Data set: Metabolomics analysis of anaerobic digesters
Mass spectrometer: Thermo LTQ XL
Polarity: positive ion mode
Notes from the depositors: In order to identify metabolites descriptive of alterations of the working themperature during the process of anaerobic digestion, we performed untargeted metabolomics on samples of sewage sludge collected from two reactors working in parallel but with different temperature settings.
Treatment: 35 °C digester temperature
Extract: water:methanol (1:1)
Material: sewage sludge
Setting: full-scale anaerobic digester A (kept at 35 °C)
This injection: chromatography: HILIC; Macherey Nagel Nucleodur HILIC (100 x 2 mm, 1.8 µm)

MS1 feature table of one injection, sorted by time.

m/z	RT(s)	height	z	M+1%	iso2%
714.063	121	9.2e3	-	-	-
261.130	122	3.2e4	-	-	-
707.075	122	2.0e4	-	-	-
124.086	122	1.8e4	-	-	-
105.090	122	1.0e4	-	-	-
414.322	122	8.5e3	-	-	-
512.414	122	8.4e3	-	-	-
64.015	123	2.5e5	-	-	-
164.110	123	2.1e5	-	-	-
79.989	124	2.4e5	-	-	-
219.122	124	4.5e4	-	-	-
378.321	126	8.9e3	-	-	-
64.015	127	2.9e5	-	-	-
287.043	129	3.0e4	-	-	-
88.063	129	2.5e4	-	-	-
342.044	129	1.5e4	-	-	-
196.066	129	1.1e4	-	-	-
712.066	129	9.6e3	-	-	-
424.362	129	9.5e3	-	-	-
146.980	130	1.7e4	-	-	-
79.989	131	2.7e5	-	-	-
59.060	132	2.2e5	-	-	-
81.988	132	1.5e4	-	-	-
114.091	132	1.5e4	-	-	-
266.124	134	2.0e4	-	-	-
165.113	134	1.0e4	-	-	-
59.060	137	2.6e5	-	-	-
254.159	137	7.4e4	-	-	-
79.989	138	3.4e5	-	-	-
64.015	139	2.8e5	-	-	-
179.040	141	2.9e5	-	-	-
60.044	141	2.6e5	-	-	-
88.063	141	1.9e4	-	-	-
342.044	141	1.7e4	-	-	-
239.148	142	2.2e5	-	-	-
259.115	142	2.1e4	-	-	-
256.175	143	8.5e4	1	12	-
141.066	143	1.3e4	-	-	-
105.090	143	8.5e3	-	-	-
242.284	144	6.1e4	-	-	-
71.037	144	1.2e4	-	-	-
660.049	144	9.2e3	-	-	-
64.015	145	3.5e5	-	-	-
59.060	145	2.0e5	-	-	-
287.116	145	2.3e4	-	-	-
79.989	146	2.8e5	-	-	-
60.044	146	2.3e5	-	-	-
255.163	147	8.6e3	-	-	-
88.063	148	2.0e4	-	-	-
81.987	148	1.5e4	-	-	-
243.287	149	1.1e4	-	-	-
165.113	149	1.0e4	-	-	-
179.972	149	9.2e3	-	-	-
83.060	150	1.6e4	-	-	-
79.989	151	3.3e5	-	-	-
60.044	151	2.5e5	-	-	-
272.170	151	8.4e3	-	-	-
60.044	154	2.9e5	-	-	-
164.110	154	2.3e5	-	-	-
287.116	154	1.9e4	-	-	-
114.091	154	1.8e4	-	-	-
64.015	154	3.1e5	-	-	-
59.060	154	2.4e5	-	-	-
137.045	154	1.2e5	-	-	-
142.016	154	2.8e4	-	-	-
79.989	155	3.0e5	-	-	-
147.043	158	1.3e4	-	-	-
324.069	160	1.6e4	-	-	-
81.987	160	1.3e4	-	-	-
164.110	161	2.3e5	-	-	-
146.980	163	1.7e4	-	-	-
274.273	164	1.5e5	-	-	-
200.902	164	8.8e3	-	-	-
123.091	165	3.2e4	-	-	-
83.060	166	2.6e4	-	-	-
275.277	166	2.6e4	-	-	-
79.989	168	3.6e5	-	-	-
60.044	168	3.0e5	-	-	-
59.060	168	2.5e5	-	-	-
165.113	168	1.0e4	-	-	-
81.044	168	9.6e3	-	-	-
137.045	169	3.2e5	-	-	-
123.091	170	4.2e4	-	-	-
207.159	171	1.7e4	-	-	-
64.015	173	2.9e5	-	-	-
81.987	175	9.2e3	-	-	-
719.059	177	1.2e4	-	-	-
496.419	178	8.5e3	-	-	-
83.060	178	3.3e4	-	-	-
301.204	178	1.5e4	-	-	-
340.047	179	2.9e4	-	-	-
227.175	179	2.6e4	-	-	-
179.040	180	2.8e5	-	-	-
59.060	180	2.3e5	-	-	-
88.063	180	2.0e4	-	-	-
230.046	180	1.6e4	-	-	-
345.231	180	1.0e4	-	-	-
71.037	180	9.0e3	-	-	-
194.069	180	8.5e3	-	-	-
707.075	181	1.5e4	-	-	-
